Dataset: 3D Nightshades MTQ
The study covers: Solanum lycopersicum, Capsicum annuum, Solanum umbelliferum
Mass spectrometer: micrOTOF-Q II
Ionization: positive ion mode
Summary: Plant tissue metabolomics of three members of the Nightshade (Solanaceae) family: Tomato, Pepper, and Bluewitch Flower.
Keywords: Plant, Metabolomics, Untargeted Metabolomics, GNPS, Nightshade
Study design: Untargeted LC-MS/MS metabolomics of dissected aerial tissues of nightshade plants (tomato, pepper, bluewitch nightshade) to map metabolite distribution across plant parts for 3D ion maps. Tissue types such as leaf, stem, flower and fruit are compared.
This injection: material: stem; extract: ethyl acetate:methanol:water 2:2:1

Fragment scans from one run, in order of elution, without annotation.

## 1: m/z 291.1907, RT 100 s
strong (>30%): 124.113
medium (5-30%): 147.047 93.069 125.115 163.039 109.091 151.045 119.050 148.048 238.776 128.118 94.078 284.094 138.060
weak (<5%): 231.024 123.047 219.114

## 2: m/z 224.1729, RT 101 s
strong (>30%): 124.114 91.055
medium (5-30%): 93.071 94.072 140.105 150.055 147.048 125.114 187.088
weak (<5%): 96.077 126.066 163.036 95.079

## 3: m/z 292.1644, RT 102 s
strong (>30%): 124.113 147.044 175.038 119.049 207.063
medium (5-30%): 93.069 91.053 151.039 157.038 179.070 103.059
weak (<5%): 283.053 261.061 277.122 98.103 176.037 278.138 95.079 173.032 110.092 247.113

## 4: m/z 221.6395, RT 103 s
strong (>30%): 124.113 91.053 93.069
medium (5-30%): 140.106 125.117 110.979 129.069 109.099 161.031 94.067
weak (<5%): 95.085

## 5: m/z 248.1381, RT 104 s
strong (>30%): 121.030 93.069 110.097 91.054
medium (5-30%): 122.033
weak (<5%): 94.072 92.055 111.100

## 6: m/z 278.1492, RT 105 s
strong (>30%): 151.041 93.070
medium (5-30%): 110.097 91.053
weak (<5%): 152.044 94.073

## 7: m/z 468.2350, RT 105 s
strong (>30%): 466.209 137.024 195.029 219.028
medium (5-30%): 124.113 329.064 205.050 261.039 297.062 249.043 304.155 279.050 299.056 383.076 220.033 165.019 306.170 217.049 231.034 191.034 153.017 193.052 413.088 278.143 151.041 179.035 233.045 308.182 139.039 235.063 177.023
weak (<5%): 330.069 431.101 243.032 93.068 305.156

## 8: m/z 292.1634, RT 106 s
strong (>30%): 124.113
medium (5-30%): 93.068 147.045 95.084 96.080 91.056 125.116 151.047 207.027
weak (<5%): 277.140 119.048 137.038 94.071 148.049 217.020 229.130

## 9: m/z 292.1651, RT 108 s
strong (>30%): 124.113
medium (5-30%): 93.069 151.043 91.052 125.115
weak (<5%): 156.099 147.050

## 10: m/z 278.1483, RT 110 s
strong (>30%): 151.042 93.071 110.097
medium (5-30%): 91.055 152.045
weak (<5%): 94.072

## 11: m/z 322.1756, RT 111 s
strong (>30%): 124.113 278.141 181.045 91.053 93.071
medium (5-30%): 279.141 177.056 246.110 110.096 186.026 147.082 175.072 305.187 307.138 256.110 304.114 306.127 273.118 189.100 95.074 151.040 320.180 125.113

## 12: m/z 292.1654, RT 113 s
strong (>30%): 124.113
medium (5-30%): 147.045 93.070 151.041 91.053 125.116
weak (<5%): 218.118

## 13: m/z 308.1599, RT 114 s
strong (>30%): 181.052
medium (5-30%): 91.054 93.070 110.097 153.056 182.053

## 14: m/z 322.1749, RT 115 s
strong (>30%): 124.113
medium (5-30%): 181.051 93.070 91.054 125.115

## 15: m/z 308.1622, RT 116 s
strong (>30%): 181.050
medium (5-30%): 93.069 110.097 91.054 153.055 182.054
weak (<5%): 293.124

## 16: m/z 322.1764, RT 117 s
strong (>30%): 124.113
medium (5-30%): 181.052 93.070 125.115 307.143 91.056
weak (<5%): 95.085

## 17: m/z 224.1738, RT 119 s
strong (>30%): 124.112 93.068
medium (5-30%): 91.054 140.106 125.115 96.081 95.080 94.071

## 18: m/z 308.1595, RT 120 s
strong (>30%): 181.049 124.112 110.099 93.071 119.048
medium (5-30%): 91.053 147.038 140.099 137.065 107.073 150.067 224.171 219.084 178.080 171.066 100.990 151.048 182.056 138.040 94.073 125.060 300.085 145.023 125.115 288.166 122.036 306.196 141.106 291.140

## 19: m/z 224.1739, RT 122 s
strong (>30%): 124.113 93.069
medium (5-30%): 91.054 140.109 125.116 95.080
weak (<5%): 109.096 96.083 94.071

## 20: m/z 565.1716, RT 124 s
strong (>30%): 409.092 379.082 325.071 391.082 337.069 427.101 511.126 349.072 295.064 361.070 562.198
medium (5-30%): 307.059 481.112 355.081 397.092 380.084 433.093 445.096 410.094 421.092 428.109 475.105 403.082 529.137 451.100 392.081 493.116 457.103 463.103 363.086 326.078 351.084 338.074 563.203 365.099 296.064

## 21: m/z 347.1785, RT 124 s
strong (>30%): 331.168 124.115
medium (5-30%): 207.064 137.058 224.164 151.035 167.068 91.054 182.126 138.064 93.070 219.973 115.053 176.069 177.059 333.153 272.093 95.056 215.145 175.076 251.086 132.055

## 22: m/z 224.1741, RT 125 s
strong (>30%): 124.114
medium (5-30%): 91.054 93.069 140.106 96.080 125.115
weak (<5%): 94.071 109.092

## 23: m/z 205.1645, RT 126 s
strong (>30%): 124.113
medium (5-30%): 93.069 91.053 140.108 110.096 100.048 99.043 109.098 196.132 142.124 94.071 125.115 122.098 152.087
weak (<5%): 141.110 121.087

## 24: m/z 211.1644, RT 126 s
strong (>30%): 124.113 93.069
medium (5-30%): 91.054 94.069
weak (<5%): 95.079 96.081 125.115 98.094

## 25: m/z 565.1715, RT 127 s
strong (>30%): 379.081 325.070 337.073 295.058 349.070 397.090 409.097 427.100
medium (5-30%): 307.064 391.088 451.102 355.082 457.112 445.094 529.140 421.095 475.106 361.081 403.076 433.089 410.100 463.098 439.105 511.124 415.089 469.112 380.080 367.081 405.097 338.084 493.109 321.079 365.101 138.090 326.082 481.111

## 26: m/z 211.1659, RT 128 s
strong (>30%): 124.114 91.054 93.069
medium (5-30%): 125.117
weak (<5%): 94.072 109.088 95.081

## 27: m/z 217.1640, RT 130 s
strong (>30%): 124.114 91.053
medium (5-30%): 93.070 110.098 174.066 158.073 141.072 125.119 140.104 96.082 128.065 131.059 157.072 103.054 129.069 142.137 186.071
weak (<5%): 105.069 97.078 92.058 111.097 145.068 117.070 217.163 115.056 161.096 116.064 169.073

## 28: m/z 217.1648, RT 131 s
strong (>30%): 124.114 91.053 93.068
medium (5-30%): 129.071 217.164 174.072 128.064 125.116 96.080 140.104 157.064 98.095 146.074 107.097 158.079 133.073 110.093 126.089 141.074 173.052 131.079 201.091 155.062 169.068 160.058
weak (<5%): 186.067 109.089 210.143 95.051 115.051 127.081 137.062 116.056 170.076 198.157

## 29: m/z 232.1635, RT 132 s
strong (>30%): 124.113 91.054 93.069 140.109 110.096
medium (5-30%): 105.034 122.095 109.099 125.116 137.094 96.080 95.083 107.077 98.093 224.159 106.046 141.109
weak (<5%): 94.069 222.143 97.088 123.102

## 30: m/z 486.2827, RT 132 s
strong (>30%): 324.217 124.113 484.256 322.204
medium (5-30%): 325.222 468.260 224.168 323.205
weak (<5%): 447.321 125.115

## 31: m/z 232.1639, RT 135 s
strong (>30%): 105.034 93.070 110.094 91.053
medium (5-30%): 124.115 119.049 106.034 111.100 125.117 147.040

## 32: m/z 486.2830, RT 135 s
strong (>30%): 324.218 124.113
medium (5-30%): 325.222 484.254
weak (<5%): 224.168

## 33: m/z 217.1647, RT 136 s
strong (>30%): 124.112 91.054 93.068
medium (5-30%): 140.105 105.071 107.087 157.058 129.075 96.079 109.099 174.073 126.092 131.083 94.072 111.098
weak (<5%): 175.072 110.095 130.071 125.121 108.086 186.069 95.079 128.063 189.090 141.100

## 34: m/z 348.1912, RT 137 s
strong (>30%): 124.113
medium (5-30%): 93.068 91.054 207.066 175.041 125.116 333.160

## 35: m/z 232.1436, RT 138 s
strong (>30%): 91.054 93.069 105.034 110.098
medium (5-30%): 124.110 140.110 92.058 94.071 106.037 145.028

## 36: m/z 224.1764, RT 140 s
strong (>30%): 124.114
medium (5-30%): 93.071 91.054 140.108 125.116 96.081
weak (<5%): 95.082 94.070

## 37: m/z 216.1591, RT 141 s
strong (>30%): 124.113 93.069 91.054
medium (5-30%): 140.108 110.096 125.118 142.123
weak (<5%): 94.072 96.082 107.086 109.098 141.111

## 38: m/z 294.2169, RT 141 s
strong (>30%): 93.070 110.096 91.055
medium (5-30%): 92.061 121.098 149.098 111.097 181.077 116.060 94.075 131.087 276.077

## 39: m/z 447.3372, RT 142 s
strong (>30%): 124.114 324.219
medium (5-30%): 287.057 125.115 96.081 224.167 325.220

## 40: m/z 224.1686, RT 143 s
strong (>30%): 124.114 93.071
medium (5-30%): 91.055 140.109 224.167 125.116
weak (<5%): 95.082 96.080
